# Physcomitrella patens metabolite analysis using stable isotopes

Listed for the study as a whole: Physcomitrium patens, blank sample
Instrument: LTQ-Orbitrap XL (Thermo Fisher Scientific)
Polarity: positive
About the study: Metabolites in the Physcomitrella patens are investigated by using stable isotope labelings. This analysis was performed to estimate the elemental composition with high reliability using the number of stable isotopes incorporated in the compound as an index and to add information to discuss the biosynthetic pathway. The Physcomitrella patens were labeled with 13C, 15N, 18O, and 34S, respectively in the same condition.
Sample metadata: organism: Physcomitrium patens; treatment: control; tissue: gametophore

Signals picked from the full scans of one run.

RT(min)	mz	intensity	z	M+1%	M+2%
16.92	314.223	2.8e5	1	16	-
16.92	286.191	2.7e5	1	18	-
16.95	187.148	3.5e5	2	27	-
16.95	187.147	2.5e5	2	38	-
16.95	373.288	1.4e5	1	30	-
16.97	326.145	2.6e5	1	13	-
17.00	170.160	2.3e5	2	19	-
17.03	158.003	1.8e5	-	-	-
17.05	180.144	1.7e5	2	24	-
17.09	359.281	1.5e5	1	19	-
17.12	468.171	9.6e5	1	18	2
17.12	343.102	1.5e5	1	15	-
17.18	272.176	3.0e5	1	15	-
17.18	187.148	1.9e5	-	-	-
17.21	187.152	1.9e7	-	-	-
17.26	261.145	1.8e6	1	12	1
17.29	205.097	1.6e6	-	-	-
17.29	188.071	2.6e5	1	8	-
17.32	186.956	7.2e5	1	3	-
17.32	227.983	2.2e5	1	6	-
17.32	199.988	2.0e5	1	2	-
17.32	158.003	1.8e5	-	-	-
17.35	300.202	3.4e5	1	11	-
17.35	163.039	2.7e5	1	7	-
17.39	388.087	5.4e5	1	16	2
17.39	199.649	4.8e5	2	12	-
17.39	152.128	4.3e5	1	6	-
17.39	323.197	4.0e5	1	18	-
17.39	180.159	1.9e5	1	8	-
17.43	390.187	1.8e5	1	15	-
17.47	135.102	2.6e6	1	6	1
17.59	158.003	1.8e5	-	-	-
17.68	436.145	1.7e5	1	18	-
17.72	323.197	1.6e5	1	16	-
17.76	519.230	1.7e5	1	22	-
17.80	390.187	4.4e5	1	18	-
17.85	299.076	5.3e5	1	14	-
17.85	163.039	3.6e5	1	8	-
17.93	462.161	1.6e5	1	21	-
17.97	450.124	1.5e5	1	17	-
18.02	158.961	2.0e5	1	3	-
18.06	387.092	7.8e5	1	16	1
18.06	275.197	6.6e5	1	15	-
18.06	404.119	5.4e5	1	18	1
18.06	548.161	2.7e5	1	21	3
18.06	513.124	1.9e5	1	23	3
18.10	464.140	2.2e5	1	18	-
18.13	299.076	1.1e6	1	15	1
18.13	163.039	9.5e5	1	10	-
18.18	295.129	2.6e5	1	14	-
18.22	158.003	1.7e5	-	-	-
18.33	390.139	1.3e6	1	18	1
18.33	355.102	5.4e5	1	18	-
18.33	337.092	2.4e5	1	18	-
18.33	319.081	1.8e5	1	15	-
18.36	206.657	4.6e6	2	25	-
18.36	412.307	1.8e6	1	26	3
18.36	784.413	1.8e5	1	37	9
18.39	187.152	3.0e5	2	25	-
18.39	373.296	1.9e5	1	21	-
18.46	186.956	4.4e5	1	4	-
18.46	158.961	2.6e5	1	3	-
18.46	158.003	1.8e5	-	-	-
18.50	344.134	2.5e5	1	16	-
18.61	207.159	4.0e5	-	-	-
18.61	296.161	3.3e5	1	15	-
18.65	229.155	5.5e5	1	13	1
18.65	337.212	2.7e5	1	19	-
18.65	378.649	2.1e5	2	38	-
18.65	418.135	1.6e5	1	14	-
18.72	386.647	2.0e5	2	39	-
18.77	316.212	3.0e5	1	16	-
18.81	130.159	2.5e5	1	7	-
18.81	393.139	2.4e5	1	18	-
18.81	428.176	2.2e5	1	16	-
18.85	369.644	1.9e5	2	40	-
18.85	158.961	1.7e5	-	-	-
19.02	273.217	2.9e5	1	15	-
19.11	378.649	3.0e5	2	39	-
19.11	328.103	1.8e5	1	12	-
19.15	756.291	1.9e5	1	38	8
19.45	158.003	1.9e5	-	-	-
19.49	158.961	2.5e5	-	-	-
19.49	334.140	2.3e5	1	17	-
19.58	404.155	4.0e5	1	18	-
19.65	273.217	8.6e6	1	15	-
19.80	548.161	2.9e5	1	23	4
19.80	531.134	2.8e5	1	24	3
19.80	378.649	2.1e5	2	37	-
19.84	158.003	1.4e5	-	-	-
19.97	395.097	2.4e5	1	17	-
19.97	430.134	1.7e5	1	19	-
20.05	382.161	1.2e6	1	19	1
20.09	756.291	1.8e5	1	37	8
20.13	283.081	1.5e5	1	16	-
20.21	305.189	2.8e5	1	13	-
20.21	273.217	1.5e5	1	14	-
20.26	186.956	1.5e5	1	5	-
20.30	460.145	1.5e5	1	19	-
20.34	158.003	1.8e5	-	-	-
20.34	309.191	1.8e5	1	14	-
20.46	287.233	3.0e6	1	16	1
20.46	468.161	1.7e5	1	20	-
20.54	307.202	3.6e5	1	19	-
20.62	186.956	1.7e5	-	-	-
20.66	424.181	1.5e5	1	17	-
20.70	518.217	6.1e5	1	24	4
20.70	340.160	4.4e5	1	14	-
20.79	430.134	6.6e5	1	20	-
20.79	413.108	4.9e5	1	17	-
20.79	410.202	3.8e5	1	18	-
20.79	395.097	3.8e5	1	21	-
20.79	375.165	3.0e5	1	18	-
20.79	393.176	3.0e5	1	22	-
20.79	249.061	1.5e5	1	9	-
20.83	392.218	4.1e5	1	23	-
20.91	360.129	3.7e5	1	17	-
20.91	158.003	1.8e5	-	-	-
20.95	468.161	1.6e5	1	22	-
21.07	460.145	2.8e5	1	16	-
21.07	425.108	1.8e5	1	19	-
21.10	384.187	1.7e5	1	14	-
21.10	287.219	1.5e5	1	15	-
21.13	287.233	3.7e7	1	16	1
21.13	573.459	9.1e5	1	32	5
21.13	186.956	2.0e5	-	-	-
21.13	859.685	1.5e5	1	37	-
21.44	352.160	1.0e6	1	15	-
21.47	490.228	3.0e5	1	21	2
21.51	346.212	6.3e6	1	20	2
21.51	350.208	1.7e5	1	17	-
21.54	360.129	6.6e6	1	17	2
21.54	702.224	9.2e5	1	34	8
21.54	276.144	4.2e5	1	13	-
21.54	325.092	1.6e5	1	16	-
21.58	212.118	2.0e5	1	13	-
21.65	431.676	1.8e5	2	42	-
21.78	186.956	1.5e5	-	-	-
21.82	188.128	3.4e5	1	9	-
21.87	158.961	1.6e5	-	-	-
21.91	158.003	1.6e5	-	-	-
21.95	321.217	4.2e5	1	18	-
21.95	186.956	2.6e5	1	3	-
21.99	158.961	1.8e5	1	2	-
22.03	158.003	1.6e5	-	-	-
22.24	395.191	2.6e6	1	19	2
22.24	377.181	2.0e6	1	20	1
22.24	412.218	1.6e6	1	19	2
22.24	321.217	2.6e5	1	16	-
22.24	359.170	2.1e5	1	17	-
22.24	789.375	2.0e5	1	34	9
22.24	806.402	1.6e5	1	38	-
22.50	186.956	1.6e5	-	-	-
22.54	158.003	1.5e5	-	-	-
22.65	290.160	1.4e6	1	15	1
22.65	384.186	2.3e5	1	12	-
22.69	360.228	9.5e6	1	21	2
22.69	364.223	1.5e5	1	19	-
22.69	367.160	1.5e5	1	13	-
22.95	186.956	2.2e5	-	-	-
22.95	158.961	1.4e5	-	-	-
22.99	393.176	1.1e6	1	18	1
22.99	410.202	5.0e5	1	19	2
23.11	1118.061	1.1e6	1	16	-
23.11	1118.261	1.0e6	1	10	1
23.11	1117.861	8.5e5	1	39	2
23.11	1118.461	8.1e5	1	5	1
23.11	1118.661	6.0e5	1	4	1
23.11	1117.661	4.8e5	-	-	-
23.14	1114.862	3.3e6	1	19	-
23.14	1115.062	3.1e6	1	9	-
23.14	1114.663	2.7e6	1	45	1
23.14	1115.262	2.5e6	1	5	-
23.14	1115.462	1.8e6	1	3	8
23.14	1114.463	1.6e6	-	-	-
23.14	1114.263	5.5e5	-	-	-
23.14	1393.076	2.0e5	2	120	-
23.14	123.874	1.9e5	3	24	-
23.14	123.896	1.8e5	3	34	-
23.14	123.852	1.6e5	3	16	-
23.14	123.918	1.5e5	3	39	-
23.18	395.191	1.7e5	1	16	-
23.18	158.003	1.5e5	-	-	-
23.22	1100.656	2.3e5	1	15	-
23.22	1100.856	2.0e5	1	7	-
23.26	1100.455	1.7e5	1	33	-
23.39	158.961	2.4e5	-	-	-
23.48	354.176	3.0e5	1	14	-
23.57	158.003	1.6e5	-	-	-
23.61	490.228	6.2e5	1	25	3
23.61	473.202	3.0e5	1	27	-
23.61	207.138	2.4e5	1	13	-
23.90	635.271	2.5e6	1	37	8
23.90	1118.262	2.7e5	1	8	-
23.90	1118.062	2.6e5	1	18	-
23.90	1118.462	2.1e5	1	7	-
23.90	1117.861	1.8e5	1	37	-
23.98	388.160	1.9e5	1	14	-
24.14	158.003	1.6e5	-	-	-
24.18	1114.862	4.0e5	1	23	-
24.18	1115.063	3.7e5	1	10	-
24.18	1114.662	3.5e5	1	41	-
24.18	1115.263	3.0e5	1	6	-
24.18	1115.463	2.3e5	1	4	-
24.18	1114.462	1.8e5	-	-	-
24.31	450.187	6.1e5	1	23	2
24.69	186.956	3.7e5	-	-	-
24.69	318.139	2.1e5	2	33	-
24.69	158.961	2.0e5	1	2	-
24.72	571.087	3.2e5	1	31	5
24.84	635.271	3.5e6	1	39	8
24.99	258.243	1.5e5	1	13	-
25.33	457.207	3.5e5	1	23	2
25.38	149.045	2.2e5	1	4	5
25.42	287.055	1.9e5	1	15	-
25.50	409.207	5.9e5	1	20	2
25.50	353.144	3.5e5	1	15	-
25.50	426.233	3.1e5	1	19	-
25.54	149.045	1.7e5	-	-	-
25.76	158.003	1.5e5	-	-	-
26.02	163.133	1.6e5	1	21	-
26.06	186.956	2.4e5	-	-	-
26.06	158.961	1.5e5	-	-	-
26.10	163.133	3.8e5	1	9	-
26.36	158.003	1.5e5	-	-	-
26.45	651.266	1.6e5	1	37	7
26.62	623.271	1.8e5	1	34	5
26.84	158.961	2.0e5	1	2	-
26.88	207.159	1.0e6	1	11	1
26.88	224.186	7.0e5	1	11	1
26.88	186.956	3.0e5	-	-	-
26.88	252.217	2.5e5	1	11	-
26.91	571.087	2.9e5	1	31	6
27.64	573.103	1.9e5	1	33	5
27.90	186.956	1.8e5	-	-	-
28.33	442.228	6.8e6	1	20	4
28.33	249.061	7.0e5	1	10	1
28.33	351.129	6.2e5	1	16	1
28.33	866.423	5.4e5	1	42	11
28.33	369.139	4.6e5	1	15	2
28.33	425.202	4.1e5	1	20	2
28.33	849.396	3.4e5	1	33	9
28.33	231.050	2.8e5	1	7	-
28.33	447.184	2.5e5	1	19	-
28.33	247.045	2.1e5	1	8	-
28.33	177.149	1.9e5	1	9	-
28.33	333.118	1.7e5	1	14	-
28.33	317.123	1.6e5	1	15	-
28.33	470.260	1.4e5	1	20	-
28.37	127.039	1.7e5	1	4	-
28.40	649.287	2.8e5	1	35	6
28.57	186.956	3.7e5	1	4	-
28.57	158.961	2.3e5	1	2	-
28.69	102.091	1.5e5	-	-	-
28.87	589.098	2.2e5	1	34	6
28.91	320.170	2.5e5	1	16	-
28.95	539.249	1.5e6	1	30	5
29.20	287.055	1.9e5	1	16	-
29.24	186.956	3.2e5	1	3	1
29.24	158.961	2.1e5	-	-	-
29.50	186.956	3.3e5	-	-	-
29.54	158.961	2.0e5	1	3	-
29.58	539.249	4.7e5	1	29	-
29.67	325.249	2.4e5	1	17	-
29.67	207.102	2.2e5	1	13	-
30.02	271.242	1.6e5	1	18	-
30.06	571.087	6.4e5	1	33	-
30.31	223.064	1.6e5	-	-	-
30.35	102.091	1.5e5	-	-	-
30.57	571.087	5.4e5	1	33	-
30.69	573.103	2.5e5	1	36	-
30.74	102.091	1.6e5	-	-	-
31.04	213.149	3.2e5	1	13	-
31.25	102.091	1.7e5	-	-	-
31.38	102.091	1.6e5	-	-	-
31.55	244.191	6.2e5	1	14	-
31.63	102.091	1.6e5	-	-	-
32.54	186.956	4.1e5	1	4	-
32.54	158.961	2.3e5	1	2	-
33.00	102.091	1.7e5	-	-	-
33.00	343.296	1.6e5	1	19	-
33.47	102.091	2.2e5	-	-	-
33.61	1151.641	3.0e5	3	188	-
33.75	102.091	1.9e5	-	-	-
33.79	228.269	3.7e5	1	17	-
33.92	102.091	2.2e5	-	-	-
34.55	102.091	1.8e5	-	-	-
34.72	186.956	2.6e5	-	-	-
35.10	158.961	2.0e5	-	-	-
35.10	102.091	1.6e5	-	-	-
35.27	102.091	2.1e5	-	-	-
35.47	273.254	1.4e5	1	14	-
35.51	228.196	7.5e5	-	-	-
35.67	223.063	1.4e6	1	5	10
35.67	224.063	2.0e5	1	2	6
36.08	102.091	2.1e5	-	-	-
36.24	102.091	2.1e5	-	-	-
36.72	404.207	5.2e6	1	25	3
36.72	790.380	2.2e6	1	50	14
36.72	285.133	2.5e5	1	13	-
36.72	474.249	2.5e5	1	29	3
36.72	165.076	2.0e5	1	3	-
36.75	387.180	5.6e6	1	24	2
36.75	489.227	2.3e5	1	32	-
36.75	488.264	2.2e5	1	26	3
36.75	267.123	1.6e5	1	13	-
36.79	249.206	2.6e6	1	15	1
36.79	432.238	1.7e6	1	29	3
36.79	418.222	1.2e6	1	25	2
36.79	266.233	1.1e6	1	13	1
36.79	294.264	2.6e5	1	13	-
36.79	280.248	1.7e5	1	13	-
37.06	102.091	2.2e5	1	5	-
37.14	256.300	2.7e5	1	18	-
37.50	186.956	1.7e5	-	-	-
37.59	599.410	2.4e5	1	43	8
37.63	387.180	1.5e5	1	22	-
37.77	186.956	1.7e5	-	-	-
37.82	518.324	1.5e5	1	25	-
37.95	102.091	1.9e5	-	-	-
38.56	1134.012	3.6e5	3	106	-
38.70	1133.678	1.8e5	-	-	-
38.75	102.092	1.7e5	-	-	-
38.99	102.091	1.8e5	-	-	-
39.86	102.092	1.7e5	-	-	-
39.95	502.293	1.9e5	1	27	-
40.09	102.091	1.9e5	-	-	-
40.27	599.410	1.7e5	1	41	8
40.31	544.340	3.6e5	1	29	4
40.31	284.331	1.5e5	1	16	-
40.40	520.340	5.6e5	1	30	3
40.49	343.266	1.9e5	1	19	3
40.70	432.238	2.0e6	1	27	3
40.70	460.270	1.3e6	1	29	4
40.70	446.254	1.1e6	1	28	3
40.70	846.443	4.9e5	1	53	14
40.74	415.212	2.2e6	1	26	3
40.86	102.091	1.8e5	-	-	-
40.95	544.340	3.3e5	1	31	3
40.99	271.242	1.7e5	1	21	-
40.99	102.091	1.7e5	-	-	-
41.89	454.293	2.6e5	1	24	-
42.16	223.064	3.1e5	1	6	11
42.16	297.082	2.7e5	1	21	12
42.48	341.251	1.6e5	1	20	2
43.66	496.340	7.8e5	1	27	3
44.11	461.330	2.4e5	-	-	-
45.83	327.271	1.9e5	-	-	-
46.68	389.112	1.8e5	1	19	14
47.17	338.342	1.2e6	1	24	3
48.48	724.464	3.3e5	1	42	9
48.48	689.427	1.6e5	1	42	10
49.23	722.448	1.6e5	1	47	9
50.06	750.479	5.7e5	1	46	12
50.06	715.442	2.2e5	1	45	10
50.06	553.389	1.5e5	1	38	7
50.26	776.233	4.6e5	1	74	55
50.46	726.480	3.4e5	1	42	9
50.60	731.437	1.8e5	1	46	10
50.65	748.464	5.6e5	1	46	11
51.10	724.464	2.6e5	1	42	9
51.94	902.818	1.9e5	1	61	17
51.99	924.271	4.8e5	1	92	77
52.38	702.214	9.9e5	1	67	51
52.43	716.230	1.7e5	1	58	35
52.57	850.252	3.6e5	1	81	62
52.72	864.268	1.5e5	1	76	51
53.47	938.286	3.2e5	1	90	71
54.69	926.599	4.1e5	1	56	17
55.82	924.283	6.2e5	1	86	77
56.07	941.297	2.7e5	-	-	-
56.28	938.299	6.2e5	1	90	81
56.84	184.989	1.5e6	-	-	-
56.91	158.005	4.8e5	-	-	-
56.91	182.988	2.9e5	-	-	-
